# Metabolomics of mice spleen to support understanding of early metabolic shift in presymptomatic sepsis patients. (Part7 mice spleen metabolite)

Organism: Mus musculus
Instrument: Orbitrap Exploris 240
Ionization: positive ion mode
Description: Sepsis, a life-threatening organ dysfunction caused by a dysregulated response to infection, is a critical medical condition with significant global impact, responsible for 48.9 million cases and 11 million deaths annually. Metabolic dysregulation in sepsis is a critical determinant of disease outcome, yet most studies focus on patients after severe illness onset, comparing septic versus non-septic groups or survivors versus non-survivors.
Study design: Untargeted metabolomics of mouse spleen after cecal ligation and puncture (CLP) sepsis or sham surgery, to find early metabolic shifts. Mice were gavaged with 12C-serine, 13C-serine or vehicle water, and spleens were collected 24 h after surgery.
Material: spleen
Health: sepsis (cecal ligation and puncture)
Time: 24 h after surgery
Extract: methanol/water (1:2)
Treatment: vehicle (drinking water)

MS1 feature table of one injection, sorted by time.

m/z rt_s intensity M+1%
579.313 380 2.9e5 132
598.320 380 2.7e5 -
211.144 380 2.5e5 -
599.376 380 2.4e5 -
443.883 381 2.6e6 74
259.105 381 1.6e6 -
269.096 381 1.2e6 -
908.160 381 1.1e6 -
836.416 381 1.1e6 106
353.722 381 1.0e6 41
781.771 381 9.6e5 155
729.350 381 8.6e5 64
908.495 381 7.6e5 -
486.903 381 5.6e5 -
477.790 381 5.1e5 -
503.963 381 4.8e5 -
330.202 381 3.4e5 -
183.102 381 3.3e5 -
681.121 381 2.0e6 115
397.261 381 1.9e6 46
574.641 381 1.8e6 101
546.267 381 1.7e6 59
130.159 381 1.7e6 -
292.129 381 1.6e6 -
481.751 381 1.1e6 53
693.831 381 9.3e5 70
199.144 381 6.3e5 -
633.347 381 6.2e5 -
908.828 381 4.2e5 -
385.245 381 3.3e5 -
844.794 381 2.8e5 -
565.299 381 2.8e5 -
418.265 381 2.7e5 -
652.806 381 2.6e5 -
662.867 382 2.3e6 121
327.201 382 1.3e6 -
627.833 382 1.2e6 62
663.619 382 1.2e6 -
407.767 382 1.0e6 -
393.213 382 9.2e5 17
699.131 382 6.1e5 -
699.382 382 5.6e5 -
883.487 382 5.2e5 147
419.225 382 5.0e5 -
839.120 382 4.5e5 124
633.597 382 4.2e5 -
530.695 382 4.2e5 -
629.843 382 3.7e5 59
530.896 382 3.7e5 -
417.217 382 3.3e5 -
503.325 382 3.2e5 -
355.138 382 2.3e5 -
319.140 383 2.0e6 -
287.137 383 1.3e6 -
483.293 383 1.1e6 -
657.430 383 1.0e6 -
261.127 383 9.3e5 -
400.255 383 8.4e5 45
728.466 383 8.1e5 -
451.212 383 5.4e5 -
261.144 383 4.7e5 -
681.836 383 4.5e5 62
373.245 383 2.5e5 -
650.315 383 2.0e6 56
333.156 383 1.5e6 -
188.152 383 1.3e6 -
582.775 383 1.2e6 66
272.186 383 1.1e6 -
404.193 383 9.5e5 -
684.876 383 7.5e5 56
433.879 383 7.2e5 88
512.584 383 6.8e5 85
262.119 383 6.5e5 -
634.315 383 6.4e5 103
384.549 383 6.3e5 -
723.733 383 5.9e5 119
684.625 383 5.7e5 131
253.164 383 4.8e5 -
768.372 383 4.6e5 -
495.768 383 4.4e5 -
537.257 383 3.3e5 -
595.815 383 2.7e5 70
471.301 384 1.0e6 76
500.782 384 1.0e6 -
530.316 384 7.3e5 -
601.319 384 7.2e5 88
601.570 384 6.9e5 -
801.423 384 6.9e5 105
610.635 384 6.7e5 85
332.218 384 6.1e5 -
736.713 384 5.3e5 109
811.450 384 5.1e5 59
354.200 384 4.0e5 -
465.283 384 3.1e5 -
760.737 384 2.7e5 -
547.257 385 2.1e6 60
785.892 385 2.1e6 71
202.084 385 1.9e6 -
576.912 385 1.2e6 -
960.515 385 1.1e6 141
